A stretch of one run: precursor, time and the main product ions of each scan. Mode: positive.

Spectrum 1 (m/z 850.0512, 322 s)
strong (>30%): 115.039 268.001 300.369 331.225 341.074 343.969 360.890 376.334 383.222 402.755 420.852 437.821 442.774 504.561 604.880 655.966 808.002 809.016

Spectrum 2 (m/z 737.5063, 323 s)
strong (>30%): 737.497
medium (5-30%): 295.778 325.128 375.011 382.276 410.670 417.453 419.004 422.224 437.202 439.185 455.813 490.930 493.190 505.344 521.788 545.836 567.373

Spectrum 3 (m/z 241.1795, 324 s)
strong (>30%): 95.088 134.949 156.080 157.082 164.123 171.104 184.119 209.111
medium (5-30%): 102.989 107.089 130.884 155.065 170.094 178.943 182.096 196.109 202.080 211.096

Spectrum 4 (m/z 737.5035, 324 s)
strong (>30%): 737.503
medium (5-30%): 81.094 136.071 185.006 198.124 285.813 294.871 362.938 391.156 410.347 441.878 502.105 529.183 536.267 655.018 663.532 723.456 732.408

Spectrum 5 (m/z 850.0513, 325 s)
strong (>30%): 437.195 438.197 808.003
medium (5-30%): 176.987 221.181 234.921 234.961 266.917 295.114 303.110 317.948 320.900 322.017 431.001 556.254 676.032 735.055 809.002

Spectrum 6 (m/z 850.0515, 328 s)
strong (>30%): 411.937 675.981 808.004
medium (5-30%): 243.087 303.110 339.954 359.951 392.843 437.195 451.963 453.937 470.198 503.726 523.955 645.159 656.986 664.117 808.962

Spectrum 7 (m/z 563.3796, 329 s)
strong (>30%): 324.121 352.040 410.973 563.375
medium (5-30%): 151.071 175.075 175.990 206.055 298.199 299.938 331.950 333.090 418.251 421.223 433.393 473.228 487.158 560.294

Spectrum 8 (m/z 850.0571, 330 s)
strong (>30%): 437.193 807.998
medium (5-30%): 227.006 266.924 303.117 329.182 380.818 419.188 432.937 436.755 438.193 440.975 563.937 563.989 592.724 669.359 793.114 809.001

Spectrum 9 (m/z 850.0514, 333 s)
strong (>30%): 808.004
medium (5-30%): 63.077 135.000 311.898 325.157 329.207 353.165 361.211 401.011 403.742 411.957 460.491 460.965 497.363 657.052 676.173 703.416 808.061

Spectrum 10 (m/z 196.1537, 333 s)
strong (>30%): 116.971 156.961 169.073 174.975 177.016

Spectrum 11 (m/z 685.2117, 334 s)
strong (>30%): 354.096 356.095
medium (5-30%): 141.089 180.032 220.951 245.049 255.935 286.285 300.041 315.076 339.070 340.078 352.119 353.143 355.099 358.301 401.801 681.919

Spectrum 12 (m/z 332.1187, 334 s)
strong (>30%): 67.091 123.041 143.061 154.017 156.021 212.071 213.077 276.055 317.228
medium (5-30%): 102.896 103.060 137.060 155.018 192.017 194.003 215.103 220.064 230.030

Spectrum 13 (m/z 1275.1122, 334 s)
strong (>30%): 354.100
medium (5-30%): 100.857 144.830 301.042 337.050 355.110 356.097 357.105 377.273 488.903 596.719 635.133 721.846 824.246 883.885 921.888 944.006 951.540

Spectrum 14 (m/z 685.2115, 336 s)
strong (>30%): 190.866 200.961 235.046 246.110 251.140 269.999 300.051 306.857 313.200 317.171 349.223 353.147 354.103 356.025 356.119 399.952 434.301 477.476

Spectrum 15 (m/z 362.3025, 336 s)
strong (>30%): 60.930 102.090 123.120 140.146 145.052 168.081 174.023 183.113 191.018 195.024 201.786 205.079 230.918 283.263 284.260 302.210 314.159 340.315

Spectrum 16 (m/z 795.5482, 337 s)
strong (>30%): 795.545
medium (5-30%): 321.239 327.224 379.251 417.840 468.745 511.325 532.090 570.744 590.826 602.924 616.300 648.053 650.574 665.610 707.290 712.035 714.821

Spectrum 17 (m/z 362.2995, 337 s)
strong (>30%): 74.066 102.092 103.098 123.114 124.122 128.105 145.053 147.129 154.933 161.113 167.988 199.151 245.866 271.755 283.260 301.190 302.203 359.235

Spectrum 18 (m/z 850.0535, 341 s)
strong (>30%): 126.016 245.941 319.921 359.941 440.265 449.973 451.952 528.744 538.838 563.942 586.866 587.021 676.054 808.000 809.017 825.081
medium (5-30%): 171.040 518.003

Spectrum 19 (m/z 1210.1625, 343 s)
strong (>30%): 289.159
medium (5-30%): 195.041 233.098 270.991 289.104 290.018 290.154 291.158 292.733 307.163 683.865 717.239 764.268 858.077 860.708 867.817 922.015 1022.072

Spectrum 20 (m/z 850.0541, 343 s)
strong (>30%): 348.959 442.799 563.966 618.778 700.316 807.245 807.995 810.007
medium (5-30%): 260.129 272.214 319.924 359.934 370.983 487.119 552.005 562.020 635.988 693.983

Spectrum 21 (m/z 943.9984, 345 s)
strong (>30%): 339.986 406.759 432.245 440.531 553.755 790.688 855.058 944.012
medium (5-30%): 135.010 252.087 265.968 422.032 556.109 616.729 702.191 780.818 812.715 884.109

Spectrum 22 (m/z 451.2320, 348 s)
strong (>30%): 113.111 184.897 188.916 217.174 230.972 241.099 259.132 304.195 324.235 327.083 333.158 334.861 337.137 345.835 357.822 371.155 407.779 408.326

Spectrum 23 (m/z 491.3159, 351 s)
strong (>30%): 257.150 258.156 281.156 380.232
medium (5-30%): 153.870 234.126 255.146 275.038 283.155 288.167 302.971 353.210 371.676 372.248 380.725 381.229 389.717 393.285

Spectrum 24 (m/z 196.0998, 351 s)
strong (>30%): 50.055 109.032 116.019 118.043 121.976 141.040 146.066 147.057 148.045 155.070 163.056 165.066 169.078 173.032 173.082 174.162 174.970 191.038

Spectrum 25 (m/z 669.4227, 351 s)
strong (>30%): 669.416
medium (5-30%): 155.057 213.110 228.132 256.030 282.138 288.217 302.140 337.020 346.128 353.101 362.854 367.975 400.816 409.219 436.938 528.177 643.047

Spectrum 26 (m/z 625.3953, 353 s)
strong (>30%): 625.388
medium (5-30%): 115.967 162.947 189.034 199.879 205.195 223.106 288.931 327.015 340.069 343.235 369.114 375.211 393.806 414.798 443.222 513.253 623.276

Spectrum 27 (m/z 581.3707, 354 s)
strong (>30%): 581.367
medium (5-30%): 112.993 124.113 164.963 186.930 245.152 254.977 296.120 296.233 297.243 298.241 307.153 332.817 334.042 351.025 354.142 447.157 463.944

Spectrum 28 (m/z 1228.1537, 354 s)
strong (>30%): 307.141
medium (5-30%): 108.847 227.102 245.080 263.197 281.092 305.123 308.151 311.216 316.183 353.132 527.199 742.347 747.796 759.582 818.440 1040.684 1070.545

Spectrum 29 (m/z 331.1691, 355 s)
strong (>30%): 219.043
medium (5-30%): 45.997 121.063 123.042 127.016 149.095 159.935 161.115 165.068 171.992 187.015 198.138 214.123 220.051 240.266 243.079 269.097 275.217

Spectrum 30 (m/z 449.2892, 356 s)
strong (>30%): 449.290
medium (5-30%): 74.972 120.936 127.035 135.121 135.978 198.994 200.110 200.161 288.143 301.176 307.209 310.897 315.228 323.222 339.213 350.340 440.791

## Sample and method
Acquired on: maXis
Extract: methanol
Run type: standard
Dose: 10 µM
Study: NIH Pharmacologically Active Library
